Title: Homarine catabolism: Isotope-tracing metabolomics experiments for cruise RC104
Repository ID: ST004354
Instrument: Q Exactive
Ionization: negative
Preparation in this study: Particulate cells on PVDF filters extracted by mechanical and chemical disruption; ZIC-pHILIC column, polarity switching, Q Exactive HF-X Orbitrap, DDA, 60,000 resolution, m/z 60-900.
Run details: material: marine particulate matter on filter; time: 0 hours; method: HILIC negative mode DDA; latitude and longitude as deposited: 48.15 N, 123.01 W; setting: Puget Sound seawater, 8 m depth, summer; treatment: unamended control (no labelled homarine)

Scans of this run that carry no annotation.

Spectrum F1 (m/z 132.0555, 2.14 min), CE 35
m_z: [132.056, 105.045, 93.000, 91.029, 81.045, 77.013, 67.029, 65.013, 64.018, 50.002]
RelativeIntensity: [728, 405, 85, 999, 202, 65, 696, 179, 97, 47]

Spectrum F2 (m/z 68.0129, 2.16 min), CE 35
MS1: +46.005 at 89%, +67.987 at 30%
m_z: [68.013, 65.997, 50.002]
RelativeIntensity: [999, 32, 428]

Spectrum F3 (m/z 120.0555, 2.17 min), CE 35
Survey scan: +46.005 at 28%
m_z: [120.056, 93.033, 93.008, 91.991, 85.038, 79.029, 69.090, 69.047]
RelativeIntensity: [999, 12, 12, 15, 13, 35, 11, 15]

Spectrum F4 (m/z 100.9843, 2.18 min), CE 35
m_z: [84.983, 74.993, 64.037, 60.992, 58.029, 56.995, 52.062]
RelativeIntensity: [174, 503, 179, 405, 177, 999, 164]

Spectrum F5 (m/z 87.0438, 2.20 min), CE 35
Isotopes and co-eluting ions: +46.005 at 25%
m_z: [87.044, 84.116, 69.016, 57.010]
RelativeIntensity: [999, 28, 34, 31]

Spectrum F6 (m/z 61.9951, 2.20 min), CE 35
m_z: [61.995, 61.987]
RelativeIntensity: [317, 999]

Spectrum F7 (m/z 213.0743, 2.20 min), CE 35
m_z: [213.078, 149.116, 147.100, 142.004, 141.001, 136.043, 93.053, 92.049, 64.969, 63.961]
RelativeIntensity: [999, 115, 74, 40, 30, 27, 35, 33, 202, 93]

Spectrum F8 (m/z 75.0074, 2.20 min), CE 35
m_z: [75.008, 72.250, 69.723, 69.421, 66.624, 63.836, 59.966, 59.003, 52.427]
RelativeIntensity: [999, 42, 41, 53, 44, 43, 729, 46, 50]

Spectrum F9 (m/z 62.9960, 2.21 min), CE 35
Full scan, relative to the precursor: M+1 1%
m_z: [62.996]
RelativeIntensity: [999]

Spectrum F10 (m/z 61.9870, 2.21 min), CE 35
m_z: [61.995, 61.987, 60.992]
RelativeIntensity: [316, 999, 5]

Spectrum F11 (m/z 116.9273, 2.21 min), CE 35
m_z: [116.927, 99.925, 90.009, 73.028, 60.992]
RelativeIntensity: [999, 184, 23, 10, 6]

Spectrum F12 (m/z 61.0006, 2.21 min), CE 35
m_z: [60.992]
RelativeIntensity: [999]

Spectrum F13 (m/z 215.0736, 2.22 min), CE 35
m_z: [215.074, 171.157, 149.116, 147.100, 144.008, 144.000, 142.997, 93.053, 66.965, 65.957]
RelativeIntensity: [999, 30, 120, 78, 41, 52, 34, 41, 213, 97]

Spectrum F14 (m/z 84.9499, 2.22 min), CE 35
m_z: [84.950, 68.955]
RelativeIntensity: [999, 56]

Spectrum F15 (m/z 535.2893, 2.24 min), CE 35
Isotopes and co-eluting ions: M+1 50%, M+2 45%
m_z: [82.953]
RelativeIntensity: [999]

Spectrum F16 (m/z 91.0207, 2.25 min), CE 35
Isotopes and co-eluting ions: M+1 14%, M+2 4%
m_z: [91.021, 75.961, 74.990, 59.966, 50.002]
RelativeIntensity: [475, 137, 999, 145, 65]

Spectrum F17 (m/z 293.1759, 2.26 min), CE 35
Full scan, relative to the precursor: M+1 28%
m_z: [293.178, 236.105, 221.154, 220.147, 192.115, 71.013]
RelativeIntensity: [285, 749, 999, 476, 47, 68]

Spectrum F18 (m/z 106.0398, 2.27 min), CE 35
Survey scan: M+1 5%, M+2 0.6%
m_z: [106.040, 65.013, 64.018, 59.995]
RelativeIntensity: [999, 157, 105, 9]

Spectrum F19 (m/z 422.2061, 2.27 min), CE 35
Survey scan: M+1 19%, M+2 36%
m_z: [82.953]
RelativeIntensity: [999]

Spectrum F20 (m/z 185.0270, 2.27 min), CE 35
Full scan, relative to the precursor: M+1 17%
m_z: [185.027, 141.091, 121.065, 121.028, 108.021, 97.065, 87.007, 79.956, 72.044, 65.013]
RelativeIntensity: [999, 20, 76, 12, 20, 19, 26, 100, 12, 18]

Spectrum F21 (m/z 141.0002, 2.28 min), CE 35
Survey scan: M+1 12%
m_z: [141.001, 130.942, 121.008, 113.020, 93.033, 93.013, 74.993, 63.961]
RelativeIntensity: [433, 76, 91, 92, 118, 107, 999, 509]

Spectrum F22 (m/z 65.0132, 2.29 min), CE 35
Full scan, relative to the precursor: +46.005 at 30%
m_z: [65.013, 51.038]
RelativeIntensity: [999, 5]

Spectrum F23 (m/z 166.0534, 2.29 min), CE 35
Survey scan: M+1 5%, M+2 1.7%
m_z: [166.053, 80.964, 79.956]
RelativeIntensity: [999, 36, 483]

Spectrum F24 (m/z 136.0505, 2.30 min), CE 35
m_z: [136.051, 122.880, 118.040, 93.033, 89.098, 68.927, 66.034, 65.997, 65.002, 63.961]
RelativeIntensity: [802, 222, 452, 999, 209, 213, 241, 427, 689, 408]

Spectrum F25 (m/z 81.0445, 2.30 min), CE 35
m_z: [81.045, 65.013, 64.018]
RelativeIntensity: [999, 180, 49]

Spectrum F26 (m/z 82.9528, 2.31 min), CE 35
m_z: [82.953, 66.958]
RelativeIntensity: [999, 50]

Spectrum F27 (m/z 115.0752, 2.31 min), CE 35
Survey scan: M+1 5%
m_z: [115.075, 97.930, 85.985, 73.040, 73.012, 71.049, 69.992, 69.939, 64.915]
RelativeIntensity: [999, 11, 10, 13, 10, 13, 10, 11, 11]

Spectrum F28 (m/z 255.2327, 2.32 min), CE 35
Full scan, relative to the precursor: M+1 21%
m_z: [255.233, 214.192]
RelativeIntensity: [999, 14]

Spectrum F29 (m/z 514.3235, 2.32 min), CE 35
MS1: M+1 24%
m_z: [452.333, 61.987]
RelativeIntensity: [35, 999]

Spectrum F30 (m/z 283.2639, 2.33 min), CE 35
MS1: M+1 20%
m_z: [283.264]
RelativeIntensity: [999]
